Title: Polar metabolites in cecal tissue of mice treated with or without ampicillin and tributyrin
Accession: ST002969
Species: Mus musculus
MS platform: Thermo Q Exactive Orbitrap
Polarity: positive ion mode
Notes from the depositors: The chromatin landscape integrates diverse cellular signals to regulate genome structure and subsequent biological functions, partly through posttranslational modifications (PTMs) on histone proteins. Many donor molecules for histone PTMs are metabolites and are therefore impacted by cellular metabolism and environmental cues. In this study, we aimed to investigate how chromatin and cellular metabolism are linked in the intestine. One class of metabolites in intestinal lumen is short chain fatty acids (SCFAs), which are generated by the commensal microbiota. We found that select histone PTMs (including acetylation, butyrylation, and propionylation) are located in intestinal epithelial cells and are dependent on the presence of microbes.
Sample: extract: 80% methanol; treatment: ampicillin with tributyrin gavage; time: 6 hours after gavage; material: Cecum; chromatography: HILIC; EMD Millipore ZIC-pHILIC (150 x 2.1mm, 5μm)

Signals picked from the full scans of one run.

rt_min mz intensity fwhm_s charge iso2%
16.13 168.065 6.0e4 29 - -
16.14 845.150 4.3e5 9 1 7
16.14 445.061 3.9e5 17 1 3
16.14 656.097 2.3e5 13 1 3
16.14 483.046 2.0e5 13 1 -
16.14 461.035 1.6e5 17 1 8
16.14 867.132 9.5e4 13 1 -
16.14 672.071 8.1e4 13 1 10
16.14 559.107 6.9e4 15 - -
16.16 343.113 3.1e5 13 - -
16.16 290.020 2.4e5 11 - -
16.16 194.033 1.1e5 11 - -
16.16 395.109 1.0e5 17 - -
16.16 195.017 9.7e4 13 - -
16.16 315.106 8.1e4 15 - -
16.16 122.995 8.0e4 11 - -
16.16 123.979 6.0e4 9 - -
16.17 819.124 2.1e5 13 1 16
16.17 616.045 9.7e4 15 1 -
16.17 507.134 8.7e4 13 1 -
16.17 661.163 7.8e4 17 1 -
16.17 625.116 7.3e4 17 1 -
16.19 278.087 5.7e5 17 - -
16.19 204.087 5.2e5 15 1 -
16.19 213.040 4.4e5 13 - -
16.19 249.999 2.9e5 21 - -
16.19 325.102 2.4e5 15 - -
16.19 301.152 2.0e5 17 - -
16.19 205.154 1.8e5 25 - -
16.19 292.103 1.3e5 15 - -
16.19 247.140 8.7e4 33 - -
16.19 261.120 7.2e4 23 - -
16.19 247.129 6.7e4 15 - -
16.19 405.068 6.4e4 11 - -
16.19 152.055 6.0e4 19 - -
16.19 323.108 5.7e4 15 - -
16.20 596.240 1.1e5 19 - -
16.20 771.121 1.0e5 21 1 8
16.20 664.172 5.9e4 17 1 12
16.22 349.054 5.8e5 17 1 -
16.22 196.040 4.8e5 21 - -
16.22 324.059 4.2e5 15 1 -
16.22 137.046 3.3e5 19 - -
16.22 146.027 3.1e5 23 - -
16.22 235.092 1.8e5 15 - -
16.22 292.114 1.7e5 15 1 -
16.22 138.055 1.1e5 17 - -
16.22 274.092 9.5e4 13 - -
16.22 133.074 9.5e4 17 - -
16.22 231.988 8.3e4 19 - -
16.22 150.034 6.6e4 19 - -
16.23 615.155 5.6e5 15 1 -
16.23 560.091 5.3e5 13 1 4
16.23 564.098 4.3e5 11 1 4
16.23 450.128 3.7e5 21 1 3
16.23 775.134 2.2e5 9 1 6
16.23 535.095 1.4e5 13 1 5
16.23 826.190 1.2e5 13 1 7
16.23 500.138 6.1e4 13 1 -
16.26 137.610 3.4e5 17 - -
16.26 279.090 6.4e4 19 - -
16.29 72.979 1.9e5 11 - -
16.29 472.166 4.0e5 13 1 5
16.29 705.118 1.0e5 9 1 -
16.29 749.108 8.6e4 15 1 -
16.29 701.109 8.3e4 11 1 -
16.29 582.072 5.6e4 13 1 -
16.32 276.155 4.9e5 17 1 -
16.32 353.114 1.5e5 17 - -
16.32 194.028 1.2e5 23 - -
16.32 187.071 6.7e4 15 - -
16.32 274.212 6.4e4 21 - -
16.33 601.195 1.6e5 23 1 7
16.33 494.081 1.3e5 11 1 -
16.33 633.235 6.4e4 17 1 -
16.33 484.143 5.8e4 13 - -
16.35 216.147 2.7e5 15 2 -
16.35 365.105 2.2e5 14 - -
16.35 115.063 1.4e5 40 - -
16.35 188.128 1.1e5 187 - -
16.35 245.042 8.5e4 13 - -
16.35 186.124 8.0e4 17 - -
16.35 117.102 6.8e4 202 - -
16.35 375.044 6.7e4 13 - -
16.36 490.074 2.9e5 13 1 3
16.36 617.169 1.2e5 21 1 10
16.36 469.106 1.0e5 15 1 -
16.36 631.093 6.3e4 14 1 -
16.38 187.126 6.4e5 17 2 -
16.38 283.045 5.6e5 16 - -
16.38 373.244 5.6e5 17 1 -
16.38 104.107 5.5e5 55 - -
16.38 100.075 4.4e5 40 1 -
16.38 399.144 1.9e5 21 1 -
16.38 188.176 1.3e5 31 - -
16.38 122.081 1.2e5 131 - -
16.38 381.079 9.1e4 15 - -
16.38 291.130 8.6e4 16 - -
16.38 424.064 6.9e4 12 - -
16.38 220.004 6.4e4 27 - -
16.38 157.080 6.2e4 25 - -
16.38 102.066 5.9e4 145 - -
16.38 117.066 5.7e4 174 - -
16.39 705.185 7.0e5 17 1 13
16.39 569.056 6.0e4 21 1 -
16.42 179.982 2.2e5 19 - -
16.42 319.161 1.7e5 14 1 -
16.42 252.049 9.8e4 19 - -
16.42 315.158 7.6e4 29 - -
16.42 484.277 2.7e5 17 1 5
16.42 591.147 7.6e4 17 - -
16.45 164.008 4.5e5 21 - -
16.45 221.077 1.1e5 16 - -
16.45 305.027 1.1e5 18 - -
16.45 201.964 6.2e4 18 - -
16.45 205.035 5.8e4 21 - -
16.48 59.061 7.5e5 197 - -
16.48 234.077 6.4e5 23 1 -
16.48 338.076 3.7e5 25 1 -
16.48 273.119 1.7e5 18 - -
16.48 290.146 1.5e5 16 - -
16.49 526.175 1.3e5 18 1 -
16.49 542.148 1.2e5 14 1 -
16.51 277.095 8.8e4 23 - -
16.51 346.047 8.0e4 18 - -
16.55 309.165 2.7e5 18 1 -
16.55 304.161 1.7e5 14 - -
16.55 262.139 7.6e4 18 - -
16.55 185.990 7.4e4 18 - -
16.55 330.073 6.9e4 18 - -
16.58 143.118 3.5e5 16 1 -
16.58 126.091 2.5e5 18 1 -
16.58 248.088 9.4e4 27 - -
16.58 335.073 8.6e4 16 - -
16.61 321.129 1.6e5 42 - -
16.64 223.075 2.4e5 17 - -
16.64 367.134 8.1e4 15 - -
16.68 142.948 7.5e4 15 - -
16.71 324.059 2.3e5 17 - -
16.71 538.224 2.8e5 13 1 6
16.71 478.155 8.8e4 17 1 -
16.74 296.097 5.4e5 24 1 -
16.74 278.087 2.3e5 24 1 -
16.74 84.044 1.7e5 28 - -
16.74 243.026 1.4e5 24 - -
16.74 303.155 1.4e5 21 - -
16.74 283.019 6.3e4 13 - -
16.74 111.092 6.2e4 179 - -
16.75 608.239 7.8e4 17 1 38
16.75 705.939 6.8e4 24 - -
16.75 617.823 6.3e4 20 - -
16.77 360.150 1.6e5 21 1 -
16.78 527.158 7.3e5 26 1 5
16.78 543.132 5.1e5 28 1 8
16.78 447.068 3.7e5 15 1 -
16.78 646.195 1.5e5 23 1 7
16.80 249.072 6.5e4 15 - -
16.81 482.170 1.4e5 15 1 6
16.81 617.948 1.1e5 20 - -
16.81 706.083 1.0e5 20 - -
16.81 706.225 9.2e4 11 - -
16.81 618.199 7.4e4 22 - -
16.81 618.073 7.2e4 28 - -
16.81 706.369 6.2e4 19 - -
16.83 303.119 2.3e5 17 1 -
16.83 109.028 7.8e4 20 - -
16.83 243.158 6.8e4 20 - -
16.84 808.247 5.3e5 18 1 9
16.86 132.102 3.9e5 128 - -
16.86 244.191 1.3e5 174 - -
16.86 145.049 1.1e5 18 - -
16.86 228.196 1.1e5 174 - -
16.86 97.028 1.1e5 32 - -
16.86 256.165 8.9e4 65 - -
16.86 343.123 7.8e4 19 - -
16.86 106.075 6.1e4 49 - -
16.87 458.150 1.5e5 18 1 -
16.87 603.153 1.0e5 22 1 -
16.87 667.227 8.3e4 15 1 -
16.89 194.118 2.1e5 194 - -
16.89 342.139 2.1e5 13 - -
16.89 204.087 1.9e5 24 1 -
16.89 85.028 1.9e5 16 - -
16.89 180.087 1.7e5 20 - -
16.89 325.113 1.5e5 16 - -
16.89 72.978 1.5e5 15 - -
16.89 247.104 1.5e5 15 - -
16.89 163.060 1.1e5 17 - -
16.89 205.082 9.8e4 15 - -
16.89 114.055 7.7e4 115 - -
16.90 504.192 3.2e5 18 - -
16.90 765.205 1.3e5 20 1 10
16.90 788.229 6.7e4 18 1 -
16.92 214.091 6.3e5 148 - -
16.92 127.039 1.1e5 15 - -
16.92 152.071 9.4e4 32 - -
16.92 336.104 6.3e4 11 - -
16.92 333.086 6.3e4 22 - -
16.93 770.291 2.7e5 20 1 11
16.93 562.155 1.9e5 16 1 6
